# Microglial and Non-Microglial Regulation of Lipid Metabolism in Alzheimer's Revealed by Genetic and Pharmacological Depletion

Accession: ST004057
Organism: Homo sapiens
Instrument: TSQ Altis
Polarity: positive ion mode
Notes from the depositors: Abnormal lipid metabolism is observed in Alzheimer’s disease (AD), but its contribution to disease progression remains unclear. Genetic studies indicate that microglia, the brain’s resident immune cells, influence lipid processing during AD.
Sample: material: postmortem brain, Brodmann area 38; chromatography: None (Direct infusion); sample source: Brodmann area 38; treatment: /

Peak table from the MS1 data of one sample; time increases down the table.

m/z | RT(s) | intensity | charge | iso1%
868.0 | 49 | 1.6e5 | - | -
921.3 | 49 | 1.3e5 | - | -
556.8 | 50 | 1.9e5 | - | -
586.9 | 51 | 1.5e5 | - | -
999.2 | 53 | 1.4e5 | - | -
554.9 | 54 | 2.1e5 | - | -
987.6 | 54 | 2.0e5 | - | -
910.1 | 54 | 1.9e5 | - | -
951.2 | 54 | 1.5e5 | - | -
904.0 | 54 | 1.5e5 | - | -
577.9 | 55 | 2.1e5 | - | -
719.7 | 55 | 2.0e5 | - | -
965.4 | 55 | 1.7e5 | - | -
993.1 | 55 | 1.4e5 | - | -
660.8 | 56 | 2.0e5 | - | -
990.5 | 56 | 2.0e5 | - | -
603.7 | 56 | 2.0e5 | - | -
959.3 | 56 | 2.0e5 | - | -
994.0 | 56 | 1.8e5 | - | -
883.2 | 56 | 1.8e5 | - | -
958.8 | 57 | 2.1e5 | - | -
608.9 | 57 | 2.0e5 | - | -
953.2 | 57 | 1.9e5 | - | -
969.9 | 57 | 1.8e5 | - | -
869.0 | 57 | 1.6e5 | - | -
932.2 | 58 | 2.0e5 | - | -
982.3 | 58 | 1.8e5 | - | -
975.0 | 58 | 1.7e5 | - | -
906.2 | 59 | 2.1e5 | - | -
956.8 | 59 | 2.0e5 | - | -
926.1 | 59 | 1.8e5 | - | -
911.2 | 59 | 1.5e5 | - | -
980.7 | 60 | 1.9e5 | - | -
999.5 | 301 | 2.0e5 | - | -
933.2 | 301 | 2.0e5 | - | -
744.4 | 301 | 2.0e5 | - | -
986.3 | 301 | 2.0e5 | - | -
886.1 | 301 | 1.8e5 | - | -
939.4 | 302 | 1.8e5 | - | -
684.9 | 303 | 2.0e5 | - | -
877.1 | 303 | 2.0e5 | - | -
941.5 | 304 | 2.0e5 | - | -
829.4 | 304 | 2.0e5 | - | -
666.9 | 304 | 1.7e5 | - | -
978.0 | 304 | 1.6e5 | - | -
652.9 | 304 | 1.6e5 | - | -
937.0 | 304 | 1.5e5 | - | -
887.9 | 305 | 2.1e5 | - | -
744.0 | 305 | 1.9e5 | - | -
976.3 | 305 | 1.8e5 | - | -
687.0 | 305 | 1.8e5 | - | -
844.1 | 305 | 2.0e5 | - | -
970.5 | 305 | 2.0e5 | - | -
609.9 | 305 | 2.0e5 | - | -
952.8 | 305 | 1.7e5 | - | -
623.8 | 306 | 1.9e5 | - | -
958.0 | 306 | 1.8e5 | - | -
992.3 | 307 | 2.0e5 | - | -
866.2 | 308 | 2.1e5 | - | -
921.2 | 308 | 2.0e5 | - | -
979.0 | 308 | 2.0e5 | - | -
954.9 | 308 | 1.9e5 | - | -
990.4 | 308 | 1.9e5 | - | -
601.7 | 308 | 1.8e5 | - | -
917.0 | 309 | 2.1e5 | - | -
972.1 | 309 | 2.1e5 | - | -
631.1 | 309 | 2.1e5 | - | -
941.0 | 309 | 2.0e5 | - | -
940.2 | 309 | 1.9e5 | - | -
637.8 | 309 | 1.8e5 | - | -
956.9 | 309 | 1.7e5 | - | -
985.0 | 309 | 2.0e5 | - | -
924.4 | 309 | 1.7e5 | - | -
622.6 | 310 | 2.1e5 | - | -
893.2 | 310 | 2.1e5 | - | -
953.4 | 310 | 2.0e5 | - | -
705.9 | 310 | 2.0e5 | - | -
614.1 | 311 | 1.9e5 | - | -
889.2 | 311 | 1.8e5 | - | -
991.3 | 312 | 2.0e5 | - | -
980.8 | 312 | 1.7e5 | - | -
968.0 | 312 | 1.6e5 | - | -
678.0 | 313 | 1.8e5 | - | -
999.4 | 313 | 1.8e5 | - | -
869.8 | 315 | 2.0e5 | - | -
728.3 | 316 | 2.1e5 | - | -
685.5 | 316 | 2.1e5 | - | -
998.2 | 316 | 2.1e5 | - | -
949.9 | 316 | 1.9e5 | - | -
619.6 | 317 | 2.1e5 | - | -
604.5 | 317 | 2.0e5 | - | -
964.4 | 317 | 2.0e5 | 1 | 94
615.7 | 317 | 2.0e5 | - | -
978.3 | 317 | 1.9e5 | - | -
994.8 | 317 | 1.7e5 | - | -
633.1 | 317 | 2.1e5 | - | -
847.0 | 317 | 2.0e5 | - | -
902.8 | 317 | 2.0e5 | - | -
632.1 | 317 | 1.9e5 | - | -
677.5 | 317 | 1.9e5 | - | -
